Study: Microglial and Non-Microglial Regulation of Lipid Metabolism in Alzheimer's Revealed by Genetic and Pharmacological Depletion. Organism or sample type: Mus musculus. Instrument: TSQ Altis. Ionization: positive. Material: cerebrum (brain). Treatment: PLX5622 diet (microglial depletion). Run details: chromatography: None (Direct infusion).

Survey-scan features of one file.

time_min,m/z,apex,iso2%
1.16,603.2,2.1e5,-
1.16,891.1,2.0e5,-
1.16,635.8,1.4e5,-
1.18,893.7,2.5e5,-
1.18,874.9,2.5e5,-
1.18,995.6,2.3e5,-
1.18,991.8,2.2e5,-
1.18,603.9,1.9e5,-
1.18,665.6,1.2e5,-
1.19,989.0,2.3e5,-
1.19,962.1,1.9e5,-
1.20,745.3,3.7e5,-
1.20,974.8,2.5e5,-
1.20,892.8,2.4e5,-
1.20,923.1,2.2e5,-
1.20,951.6,2.0e5,-
1.20,678.7,1.9e5,-
1.20,613.0,1.6e5,-
1.20,649.2,1.4e5,-
1.22,913.0,2.8e5,-
1.22,895.8,2.7e5,-
1.22,909.3,2.1e5,-
1.22,961.5,2.0e5,-
1.22,662.8,1.6e5,-
1.22,661.9,1.4e5,-
1.22,606.2,1.2e5,-
1.23,880.7,2.5e5,-
1.23,981.8,2.4e5,-
1.23,983.4,2.3e5,-
1.23,615.4,2.1e5,-
1.23,992.9,2.1e5,-
1.23,664.0,1.3e5,-
1.24,896.7,3.4e5,-
1.24,863.1,2.3e5,-
1.24,934.8,2.2e5,-
1.24,990.0,2.1e5,-
1.24,625.9,1.2e5,-
1.24,644.1,1.2e5,-
1.26,824.4,5.6e5,-
1.26,875.3,2.5e5,-
1.26,717.2,2.3e5,-
1.26,980.7,2.0e5,-
1.27,956.8,2.6e5,-
1.27,933.2,2.3e5,-
1.27,993.8,2.3e5,-
1.27,950.4,2.2e5,-
1.27,938.4,2.1e5,-
1.27,637.3,2.0e5,-
1.27,641.8,1.6e5,-
1.27,615.9,1.5e5,-
1.28,908.9,2.4e5,-
1.28,972.2,2.2e5,-
1.28,867.3,2.1e5,-
1.28,887.4,2.1e5,-
1.28,703.0,1.9e5,-
1.28,902.0,1.9e5,-
1.28,992.0,1.8e5,-
1.28,632.8,1.7e5,-
1.28,610.4,1.3e5,-
1.28,626.4,1.3e5,-
1.28,612.0,1.2e5,-
1.30,977.7,2.2e5,-
1.30,967.6,2.2e5,-
1.30,930.0,2.1e5,-
1.30,876.9,2.1e5,-
1.30,628.6,1.7e5,-
1.31,884.7,3.0e5,-
1.31,890.1,2.4e5,-
1.31,998.6,2.1e5,-
1.31,882.0,2.0e5,-
1.31,909.5,2.0e5,-
1.32,826.3,3.6e5,-
1.32,671.6,1.6e5,-
1.34,689.3,3.4e5,-
1.34,846.1,3.2e5,-
1.34,925.8,2.6e5,-
1.34,645.6,2.5e5,-
1.34,943.3,2.0e5,-
1.34,603.0,9.9e4,-
1.35,690.0,3.6e5,-
1.35,864.8,2.9e5,-
1.35,868.3,2.9e5,-
1.35,903.9,2.2e5,-
1.35,713.8,2.0e5,-
1.35,659.0,1.7e5,-
1.36,892.5,2.9e5,-
1.36,645.5,2.8e5,-
1.36,902.6,2.6e5,-
1.36,934.4,2.3e5,-
1.36,973.6,2.2e5,-
1.36,954.2,1.9e5,-
1.36,921.9,1.8e5,-
1.36,660.5,1.8e5,-
1.38,750.7,1.1e6,-
1.38,730.3,6.9e5,-
1.38,745.6,4.9e5,-
1.38,865.7,3.3e5,-
1.38,667.5,2.7e5,-
1.38,947.4,2.4e5,-
1.38,924.5,2.3e5,-
1.38,987.2,2.2e5,-
1.38,933.8,2.2e5,-
1.38,975.7,2.1e5,-
1.38,668.3,2.0e5,-
1.38,661.9,2.0e5,-
1.38,611.4,1.7e5,-
1.39,859.1,2.7e5,-
1.39,936.2,2.7e5,-
1.39,968.6,2.4e5,-
1.39,940.2,2.3e5,-
1.39,908.5,2.3e5,-
1.39,647.5,2.2e5,-
1.39,957.3,2.2e5,-
1.39,919.2,2.1e5,-
1.39,609.7,1.4e5,-
1.40,690.6,4.1e5,-
1.40,728.6,3.8e5,-
1.40,877.3,2.4e5,-
1.40,945.0,2.4e5,-
1.40,971.9,2.3e5,-
1.40,950.9,2.2e5,-
1.40,909.0,2.2e5,-
1.40,920.1,2.1e5,-
1.40,981.0,2.0e5,-
1.40,922.8,2.0e5,-
1.40,619.7,1.3e5,-
1.42,825.5,4.0e5,-
1.42,894.7,2.6e5,-
1.42,983.8,1.9e5,-
1.42,858.0,1.7e5,-
1.42,664.0,1.4e5,-
1.43,861.8,3.2e5,-
1.43,940.9,2.9e5,-
1.43,942.4,2.6e5,-
1.43,990.7,2.6e5,-
1.43,960.5,2.5e5,-
1.43,907.6,2.5e5,-
1.43,977.3,2.3e5,-
1.43,973.4,2.1e5,-
1.43,997.0,2.1e5,-
1.43,939.1,1.7e5,-
1.43,634.0,1.6e5,-
1.43,606.5,1.5e5,-
1.43,608.1,1.2e5,-
1.44,982.5,2.5e5,-
1.44,911.8,2.4e5,-
1.44,996.5,2.3e5,-
1.44,602.5,2.3e5,-
1.44,889.1,2.3e5,-
1.44,993.4,1.8e5,-
1.44,617.1,1.6e5,-
1.44,604.8,1.4e5,-
1.44,608.5,1.2e5,-
1.46,691.5,4.3e5,-
1.46,898.0,2.8e5,-
1.46,916.9,2.6e5,-
1.46,926.6,2.2e5,-
1.46,998.9,2.1e5,-
1.46,958.8,1.9e5,-
1.46,956.0,1.9e5,-
1.46,665.7,1.4e5,-
1.47,913.5,3.6e5,-
1.47,688.3,3.0e5,-
1.47,969.0,2.5e5,-
1.47,909.7,2.3e5,-
1.47,944.4,2.3e5,-
1.47,953.9,2.2e5,-
1.47,686.4,2.1e5,-
1.47,964.9,2.1e5,-
1.47,888.2,1.9e5,-
1.48,903.6,2.6e5,-
1.48,918.6,2.4e5,-
1.48,988.8,2.2e5,-
1.48,617.5,2.1e5,-
1.48,647.8,2.0e5,-
1.48,993.9,1.9e5,-
1.50,952.1,2.1e5,-
1.50,966.7,2.1e5,-
1.50,951.2,2.1e5,-
1.50,638.2,1.6e5,-
1.50,650.6,1.3e5,-
1.51,823.2,5.6e5,-
1.51,688.6,3.1e5,-
1.51,720.9,2.6e5,-
1.51,686.9,2.4e5,-
1.51,894.3,2.3e5,-
1.51,873.9,2.2e5,-
1.51,979.4,2.0e5,-
1.51,925.3,2.0e5,-
1.51,955.2,2.0e5,-
1.52,897.5,4.2e5,-
1.52,852.3,2.9e5,-
1.54,884.8,2.7e5,-
1.54,865.8,2.6e5,-
1.54,905.4,2.2e5,-
1.54,613.6,1.5e5,-
1.54,950.8,1.5e5,-
1.54,612.7,1.0e5,-
1.55,950.3,2.1e5,-
1.55,628.2,1.3e5,-
1.58,871.6,4.3e5,-
1.58,885.3,2.0e5,-
1.58,875.2,1.8e5,-
1.58,956.5,1.7e5,-
1.58,611.4,1.7e5,-
1.59,828.1,4.3e5,-
1.59,717.9,4.2e5,-
1.59,688.9,3.0e5,-
1.59,728.4,3.0e5,-
1.59,972.5,2.3e5,-
1.59,949.8,2.2e5,-
1.59,948.2,1.9e5,-
1.59,660.7,1.6e5,-
1.59,647.0,1.3e5,-
1.60,864.3,3.3e5,-
1.60,975.8,2.4e5,-
1.60,964.5,2.2e5,-
1.60,952.5,2.1e5,-
1.60,920.1,2.0e5,-
1.60,908.1,1.9e5,-
1.60,678.7,1.8e5,-
1.62,896.3,3.1e5,-
1.62,690.7,3.0e5,-
1.62,691.8,3.0e5,-
1.62,881.2,2.3e5,-
1.62,918.2,2.2e5,-
1.62,934.9,2.1e5,-
1.62,962.6,1.9e5,-
1.62,640.9,1.1e5,-
1.63,621.1,2.5e5,-
1.63,878.8,2.3e5,-
1.63,922.1,2.2e5,-
1.63,986.0,2.2e5,-
1.64,853.4,3.8e5,-
1.64,858.9,2.7e5,-
1.64,878.0,2.4e5,-
1.64,932.7,2.3e5,-
1.64,951.1,2.0e5,-
1.64,909.4,1.8e5,-
1.66,895.2,3.0e5,-
1.66,939.3,2.2e5,-
1.66,924.8,1.9e5,-
1.66,618.4,1.8e5,-
1.66,628.5,1.3e5,-
1.67,750.8,8.8e5,-
1.67,936.3,2.2e5,-
1.67,630.7,2.1e5,-
1.67,664.2,1.3e5,-
1.68,933.4,2.3e5,-
1.68,978.9,2.2e5,-
1.68,906.3,2.1e5,-
1.68,979.5,1.7e5,-
1.68,648.2,1.4e5,-
1.70,888.6,2.6e5,-
1.70,866.2,2.4e5,-
1.70,918.7,2.4e5,-
1.70,937.8,2.3e5,-
1.70,974.6,2.1e5,-
1.70,928.3,2.0e5,-
1.70,635.0,1.7e5,-
1.70,641.8,1.4e5,-
1.71,874.8,2.3e5,-
1.71,892.2,2.1e5,-
1.71,950.8,2.1e5,-
1.72,890.3,2.3e5,-
1.72,956.9,1.9e5,-
1.72,917.3,1.7e5,-
1.74,912.9,2.9e5,-
1.74,621.4,2.7e5,-
1.74,869.3,2.5e5,-
1.74,970.9,2.5e5,-
1.74,952.8,2.3e5,-
1.74,959.2,2.0e5,-
1.75,989.5,1.9e5,-
1.75,640.2,1.6e5,-
1.75,608.6,1.0e5,-
1.76,876.6,2.8e5,-
1.76,944.1,2.0e5,-
1.76,661.0,1.7e5,-
1.76,663.0,1.4e5,-
1.76,616.6,1.3e5,-
1.78,915.5,2.7e5,-
1.78,687.2,2.4e5,-
1.78,873.1,1.2e5,-
1.78,606.1,1.0e5,-
1.79,691.3,3.9e5,-
1.79,864.0,2.7e5,-
1.79,888.2,2.2e5,-
1.79,615.6,1.9e5,-
1.79,997.7,1.9e5,-
1.79,891.2,1.8e5,-
1.79,885.9,1.8e5,-
1.79,919.2,1.7e5,-
1.79,671.7,1.6e5,-
1.79,643.9,1.2e5,-
1.79,639.8,1.1e5,-
1.80,898.1,2.3e5,-
1.80,999.4,2.3e5,-
1.80,619.2,1.9e5,-
1.80,940.2,1.8e5,-
1.80,600.9,1.7e5,-
1.80,664.9,1.4e5,-
1.82,992.4,2.2e5,-
1.82,645.8,2.2e5,-
1.82,973.8,2.1e5,-
1.82,884.3,2.1e5,-
1.82,925.4,2.0e5,-
1.83,988.5,2.5e5,-
1.84,956.2,2.2e5,-
1.84,958.8,2.1e5,-
1.84,655.0,1.5e5,-
1.84,658.8,1.1e5,-
1.86,874.0,2.4e5,-
1.86,965.0,2.0e5,-
1.87,941.4,2.6e5,-
1.88,900.0,2.3e5,-
1.88,909.0,2.2e5,-
1.88,876.0,2.1e5,-
1.88,658.0,1.5e5,-
1.88,649.8,1.2e5,-
1.90,934.1,1.9e5,-
1.90,644.8,1.4e5,-
1.91,687.2,2.5e5,-
1.92,897.3,4.0e5,-
1.92,990.1,2.4e5,-
1.94,896.5,3.4e5,-
1.94,936.0,1.8e5,-
